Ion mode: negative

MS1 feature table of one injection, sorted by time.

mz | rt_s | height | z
207.840 | 678 | 1.2e1 | -
102.952 | 679 | 2.3e1 | -
217.866 | 679 | 1.1e1 | -
127.870 | 680 | 2.8e1 | -
137.008 | 680 | 3.1e1 | -
134.892 | 680 | 2.4e1 | -
168.838 | 680 | 7.1e0 | -
165.860 | 680 | 5.1e0 | -
195.811 | 681 | 1.7e1 | -
114.936 | 681 | 1.6e1 | -
272.789 | 681 | 7.1e0 | -
160.845 | 682 | 2.8e1 | -
103.920 | 682 | 1.1e1 | -
163.851 | 682 | 1.0e1 | -
164.839 | 683 | 1.0e1 | -
118.993 | 683 | 8.1e0 | -
177.843 | 683 | 7.1e0 | -
169.898 | 683 | 3.0e0 | -
126.933 | 684 | 7.1e0 | -
368.975 | 684 | 4.1e0 | -
102.950 | 684 | 2.4e1 | -
145.932 | 685 | 1.0e1 | -
155.866 | 685 | 1.0e1 | -
172.828 | 685 | 1.3e1 | -
197.864 | 685 | 6.1e0 | -
217.866 | 686 | 1.6e1 | -
153.877 | 686 | 5.6e0 | -
125.875 | 687 | 3.8e1 | -
134.987 | 687 | 8.1e0 | -
112.984 | 687 | 1.1e1 | -
168.837 | 688 | 1.2e1 | -
117.928 | 689 | 3.3e1 | -
187.847 | 689 | 8.1e0 | -
195.813 | 689 | 2.0e1 | -
339.211 | 689 | 1.0e1 | -
100.932 | 690 | 3.3e1 | -
199.855 | 690 | 1.5e1 | -
311.171 | 691 | 1.2e1 | -
405.267 | 691 | 1.3e1 | -
113.928 | 691 | 7.1e0 | -
263.853 | 691 | 4.1e0 | -
103.919 | 692 | 7.4e0 | -
265.147 | 692 | 4.3e1 | -
170.832 | 692 | 2.0e1 | -
136.896 | 692 | 1.4e1 | -
266.156 | 692 | 9.1e0 | -
157.861 | 692 | 9.1e0 | -
205.842 | 693 | 1.3e1 | -
155.860 | 693 | 7.1e0 | -
137.009 | 694 | 3.0e1 | -
195.809 | 694 | 1.6e1 | -
122.897 | 694 | 8.1e0 | -
143.864 | 694 | 5.3e0 | -
134.899 | 695 | 2.2e1 | -
134.895 | 695 | 3.2e1 | -
144.921 | 695 | 1.6e1 | -
114.934 | 695 | 1.2e1 | -
216.858 | 695 | 1.2e1 | -
172.835 | 696 | 1.4e1 | -
159.869 | 698 | 1.2e1 | -
103.922 | 698 | 1.1e1 | -
199.804 | 698 | 8.1e0 | -
144.925 | 698 | 1.9e1 | -
290.779 | 698 | 6.1e0 | -
162.838 | 699 | 2.2e1 | -
174.861 | 700 | 1.4e1 | -
178.863 | 700 | 6.7e0 | -
117.928 | 700 | 2.9e1 | -
485.274 | 700 | 1.0e1 | -
197.807 | 701 | 2.3e1 | -
168.838 | 701 | 1.5e1 | -
136.896 | 701 | 1.3e1 | -
405.270 | 702 | 2.2e1 | -
272.799 | 702 | 9.1e0 | -
179.845 | 702 | 7.1e0 | -
195.811 | 703 | 2.0e1 | -
127.872 | 703 | 1.7e1 | -
183.011 | 703 | 1.2e1 | -
102.949 | 704 | 2.9e1 | -
125.873 | 704 | 3.0e1 | -
146.942 | 704 | 9.1e0 | -
187.980 | 704 | 8.8e0 | -
134.897 | 705 | 2.6e1 | -
162.842 | 705 | 2.3e1 | -
199.854 | 705 | 1.6e1 | -
187.850 | 705 | 5.1e0 | -
170.836 | 705 | 1.8e1 | -
162.983 | 705 | 1.4e1 | -
178.971 | 705 | 1.1e1 | -
112.982 | 705 | 1.0e1 | -
174.830 | 705 | 6.7e0 | -
172.829 | 706 | 1.5e1 | -
207.836 | 706 | 9.1e0 | -
137.010 | 707 | 3.8e1 | -
143.857 | 707 | 7.1e0 | -
262.860 | 707 | 6.1e0 | -
141.925 | 707 | 3.0e0 | -
118.925 | 708 | 1.3e1 | -
123.914 | 708 | 5.1e0 | -
155.870 | 708 | 4.8e0 | -
134.986 | 709 | 9.5e0 | -
325.177 | 709 | 6.1e0 | -
753.473 | 709 | 4.1e0 | -
162.984 | 710 | 1.0e1 | -
205.842 | 710 | 1.0e1 | -
122.897 | 710 | 6.1e0 | -
425.103 | 710 | 5.1e0 | -
160.845 | 710 | 2.0e1 | -
145.930 | 710 | 9.1e0 | -
265.147 | 711 | 3.0e1 | -
114.936 | 711 | 2.3e1 | -
136.894 | 711 | 1.2e1 | -
141.869 | 711 | 1.0e1 | -
173.872 | 711 | 1.2e1 | -
476.188 | 711 | 4.1e0 | -
125.877 | 712 | 2.8e1 | -
125.929 | 712 | 2.4e1 | -
162.840 | 712 | 2.2e1 | -
103.925 | 712 | 6.5e0 | -
134.894 | 712 | 3.4e1 | -
101.938 | 712 | 1.2e1 | -
150.913 | 712 | 5.1e0 | -
136.889 | 713 | 1.7e1 | -
210.820 | 713 | 5.1e0 | -
167.873 | 713 | 4.1e0 | -
117.931 | 714 | 2.9e1 | -
197.812 | 714 | 2.4e1 | -
118.988 | 714 | 7.1e0 | -
151.877 | 714 | 5.1e0 | -
160.843 | 714 | 2.4e1 | -
127.873 | 714 | 1.6e1 | -
183.015 | 714 | 9.1e0 | -
125.873 | 715 | 2.7e1 | -
200.856 | 715 | 9.1e0 | -
137.007 | 715 | 2.7e1 | -
162.981 | 715 | 1.1e1 | -
188.848 | 716 | 6.7e0 | -
101.927 | 717 | 8.1e0 | -
125.877 | 717 | 2.6e1 | -
141.873 | 717 | 1.2e1 | -
265.152 | 718 | 2.1e1 | -
144.917 | 718 | 1.5e1 | -
306.744 | 718 | 6.5e0 | -
206.826 | 719 | 6.1e0 | -
339.198 | 719 | 8.1e0 | -
405.274 | 720 | 2.2e1 | -
287.782 | 720 | 9.1e0 | -
217.864 | 720 | 7.1e0 | -
123.898 | 720 | 7.1e0 | -
205.851 | 720 | 5.1e0 | -
197.807 | 721 | 2.2e1 | -
174.873 | 721 | 1.2e1 | -
486.291 | 721 | 8.1e0 | -
112.991 | 721 | 7.1e0 | -
117.927 | 721 | 3.2e1 | -
199.854 | 721 | 1.7e1 | -
216.859 | 721 | 1.0e1 | -
145.936 | 721 | 7.4e0 | -
146.934 | 722 | 9.1e0 | -
485.286 | 722 | 1.7e1 | -
164.841 | 723 | 7.1e0 | -
170.837 | 724 | 2.2e1 | -
265.147 | 724 | 1.4e1 | -
112.986 | 724 | 1.2e1 | -
135.898 | 724 | 9.2e0 | -
183.015 | 724 | 1.8e1 | -
165.847 | 724 | 5.1e0 | -
202.929 | 725 | 5.1e0 | -
208.822 | 725 | 4.4e0 | -
141.868 | 727 | 1.1e1 | -
101.937 | 727 | 9.1e0 | -
125.928 | 728 | 2.1e1 | -
144.923 | 728 | 1.7e1 | -
114.937 | 728 | 2.1e1 | -
199.853 | 728 | 1.8e1 | -
125.873 | 729 | 2.3e1 | -
102.949 | 730 | 2.0e1 | -
485.288 | 730 | 1.9e1 | -
118.933 | 730 | 1.1e1 | -
117.928 | 731 | 3.0e1 | -
103.919 | 731 | 8.1e0 | -
143.871 | 731 | 7.1e0 | -
162.842 | 732 | 2.0e1 | -
146.943 | 732 | 1.2e1 | -
101.933 | 732 | 1.2e1 | -
126.931 | 732 | 5.1e0 | -
160.845 | 733 | 1.8e1 | -
405.272 | 733 | 1.6e1 | -
134.988 | 733 | 9.4e0 | -
205.844 | 733 | 8.1e0 | -
142.936 | 733 | 4.1e0 | -
209.835 | 734 | 5.0e0 | -
183.016 | 735 | 1.0e1 | -
265.150 | 735 | 8.8e0 | -
170.835 | 735 | 2.0e1 | -
168.838 | 735 | 1.4e1 | -
195.818 | 735 | 1.1e1 | -
178.974 | 735 | 8.1e0 | -
127.927 | 736 | 5.1e0 | -
485.282 | 736 | 2.4e1 | -
136.892 | 737 | 2.2e1 | -
117.930 | 738 | 3.3e1 | -
162.984 | 738 | 1.3e1 | -
485.293 | 739 | 2.6e1 | -
127.873 | 739 | 1.5e1 | -
129.933 | 739 | 6.1e0 | -
173.871 | 740 | 1.3e1 | -
103.918 | 740 | 1.0e1 | -
118.930 | 740 | 9.6e0 | -
141.866 | 740 | 6.1e0 | -
127.932 | 740 | 3.0e0 | -
137.010 | 740 | 2.8e1 | -
187.858 | 740 | 1.2e1 | -
290.760 | 740 | 5.1e0 | -
137.006 | 741 | 3.1e1 | -
102.949 | 741 | 2.6e1 | -
135.898 | 741 | 1.1e1 | -
178.863 | 741 | 1.0e1 | -
169.884 | 741 | 6.1e0 | -
123.904 | 741 | 1.0e1 | -
197.812 | 742 | 2.8e1 | -
160.847 | 742 | 2.0e1 | -
170.838 | 742 | 1.9e1 | -
172.831 | 742 | 1.7e1 | -
206.973 | 742 | 1.4e1 | -
270.860 | 742 | 6.1e0 | -
112.982 | 743 | 1.0e1 | -
134.988 | 743 | 8.1e0 | -
125.877 | 744 | 2.4e1 | -
174.831 | 745 | 1.1e1 | -
195.816 | 745 | 1.5e1 | -
112.985 | 746 | 1.0e1 | -
114.938 | 746 | 1.5e1 | -
160.843 | 746 | 1.5e1 | -
101.930 | 746 | 1.3e1 | -
146.938 | 747 | 1.6e1 | -
145.932 | 747 | 1.1e1 | -
183.017 | 747 | 7.0e0 | -
401.783 | 747 | 6.1e0 | -
117.927 | 748 | 3.9e1 | -
102.946 | 748 | 1.7e1 | -
168.836 | 748 | 1.5e1 | -
161.861 | 748 | 1.2e1 | -
123.910 | 748 | 6.1e0 | -
129.870 | 748 | 5.9e0 | -
311.171 | 749 | 3.7e1 | -
325.186 | 749 | 8.1e0 | -
160.840 | 750 | 1.8e1 | -
125.874 | 751 | 2.4e1 | -
162.840 | 751 | 2.3e1 | -
159.875 | 751 | 1.1e1 | -
183.012 | 751 | 1.0e1 | -
180.864 | 751 | 8.3e0 | -
272.791 | 751 | 7.1e0 | -
134.895 | 751 | 3.7e1 | -
405.268 | 751 | 3.1e1 | -
170.836 | 752 | 2.5e1 | -
118.900 | 752 | 7.0e0 | -
157.868 | 752 | 6.1e0 | -
187.847 | 752 | 6.1e0 | -
137.010 | 752 | 3.7e1 | -
174.833 | 752 | 1.5e1 | -
127.875 | 753 | 1.4e1 | -
312.179 | 753 | 6.1e0 | -
217.853 | 753 | 5.1e0 | -
160.844 | 754 | 2.6e1 | -
135.899 | 755 | 8.1e0 | -
101.947 | 755 | 5.1e0 | -
127.871 | 755 | 1.8e1 | -
125.930 | 756 | 1.8e1 | -
180.863 | 756 | 1.4e1 | -
325.177 | 756 | 1.1e1 | -
118.993 | 756 | 8.1e0 | -
188.859 | 757 | 7.8e0 | -
206.970 | 758 | 1.3e1 | -
146.939 | 758 | 1.2e1 | -
159.867 | 758 | 8.3e0 | -
146.936 | 758 | 1.2e1 | -
309.182 | 758 | 1.2e1 | -
144.927 | 759 | 1.6e1 | -
125.873 | 759 | 1.3e1 | -
183.015 | 759 | 8.1e0 | -
250.141 | 759 | 4.7e0 | -
134.987 | 759 | 1.2e1 | -
200.856 | 759 | 1.1e1 | -
153.874 | 759 | 8.1e0 | -
168.837 | 760 | 1.6e1 | -
118.925 | 760 | 1.5e1 | -
189.850 | 760 | 5.1e0 | -
309.177 | 761 | 1.3e1 | -
155.866 | 761 | 5.1e0 | -
195.818 | 762 | 1.7e1 | -
125.926 | 762 | 1.7e1 | -
200.859 | 763 | 9.1e0 | -
103.919 | 763 | 5.1e0 | -
370.796 | 763 | 3.0e0 | -
405.271 | 763 | 2.0e1 | -
144.897 | 764 | 4.1e0 | -
216.857 | 764 | 1.0e1 | -
406.263 | 765 | 1.0e1 | -
119.923 | 765 | 4.1e0 | -
195.814 | 765 | 1.4e1 | -
157.866 | 765 | 5.6e0 | -
311.169 | 766 | 4.1e1 | -
250.139 | 766 | 4.1e0 | -
101.927 | 767 | 9.1e0 | -
705.461 | 767 | 7.1e0 | -
125.876 | 767 | 2.1e1 | -
405.277 | 768 | 2.1e1 | -
153.871 | 768 | 8.5e0 | -
189.865 | 768 | 7.1e0 | -
309.172 | 769 | 1.9e1 | -
172.865 | 769 | 1.1e1 | -
118.019 | 770 | 3.0e0 | -
241.789 | 770 | 6.1e0 | -
125.930 | 771 | 1.8e1 | -
206.827 | 772 | 6.1e0 | -
162.982 | 772 | 1.0e1 | -
174.866 | 773 | 9.3e0 | -
518.963 | 773 | 6.1e0 | -
117.928 | 774 | 3.9e1 | -
159.871 | 774 | 1.3e1 | -
197.810 | 774 | 1.7e1 | -
178.861 | 774 | 8.1e0 | -
143.863 | 774 | 7.1e0 | -
118.909 | 775 | 8.5e0 | -
112.989 | 775 | 6.5e0 | -
183.861 | 775 | 5.7e0 | -
127.872 | 776 | 1.7e1 | -
162.842 | 776 | 1.5e1 | -
102.947 | 776 | 1.5e1 | -
153.877 | 776 | 5.3e0 | -
172.832 | 777 | 1.6e1 | -
174.834 | 777 | 1.3e1 | -
112.985 | 777 | 1.0e1 | -
199.853 | 778 | 2.6e1 | -
170.837 | 778 | 2.3e1 | -
309.174 | 778 | 1.9e1 | -
118.991 | 778 | 9.1e0 | -
263.170 | 778 | 1.3e1 | -
189.848 | 778 | 5.5e0 | -
114.939 | 779 | 2.4e1 | -
117.929 | 779 | 2.8e1 | -
216.861 | 779 | 1.5e1 | -
129.937 | 779 | 7.1e0 | -
197.806 | 780 | 1.7e1 | -
160.842 | 780 | 1.4e1 | -
325.183 | 781 | 1.8e1 | -
353.201 | 781 | 6.1e0 | -
125.875 | 781 | 1.4e1 | -
118.930 | 781 | 1.2e1 | -
114.935 | 782 | 1.8e1 | -
128.935 | 782 | 6.1e0 | -
272.792 | 783 | 1.1e1 | -
168.842 | 783 | 1.4e1 | -
174.866 | 783 | 1.2e1 | -
263.165 | 784 | 2.2e1 | -
421.231 | 784 | 6.6e0 | -
118.929 | 785 | 1.4e1 | -
132.900 | 785 | 6.3e0 | -
206.831 | 785 | 6.1e0 | -
172.830 | 786 | 1.4e1 | -
101.933 | 786 | 1.0e1 | -
123.903 | 786 | 1.0e1 | -
705.434 | 786 | 6.1e0 | -
210.832 | 786 | 6.1e0 | -
784.505 | 786 | 3.0e0 | -
195.811 | 787 | 1.8e1 | -
117.930 | 788 | 2.9e1 | -
170.837 | 788 | 2.6e1 | -
136.889 | 788 | 1.9e1 | -
486.290 | 788 | 1.5e1 | -
299.255 | 788 | 1.2e1 | -
160.847 | 788 | 1.1e1 | -
162.841 | 789 | 1.4e1 | -
182.856 | 790 | 3.0e0 | -
162.981 | 790 | 9.1e0 | -
311.172 | 791 | 3.3e1 | -
405.273 | 791 | 2.7e1 | -
127.874 | 791 | 1.7e1 | -
168.840 | 792 | 2.1e1 | -
293.188 | 792 | 7.1e0 | -
114.934 | 793 | 1.8e1 | -
270.870 | 793 | 6.2e0 | -
160.842 | 793 | 1.6e1 | -
101.938 | 793 | 8.1e0 | -
153.865 | 793 | 7.1e0 | -
169.902 | 793 | 4.1e0 | -
172.833 | 794 | 2.5e1 | -
486.289 | 794 | 2.2e1 | -
160.848 | 794 | 1.5e1 | -
113.927 | 795 | 9.2e0 | -
381.237 | 795 | 4.1e0 | -
142.941 | 796 | 7.1e0 | -
173.873 | 796 | 5.1e0 | -
705.447 | 796 | 7.1e0 | -
197.856 | 797 | 6.9e0 | -
263.168 | 797 | 1.9e1 | -
206.972 | 797 | 6.1e0 | -
123.908 | 797 | 4.1e0 | -
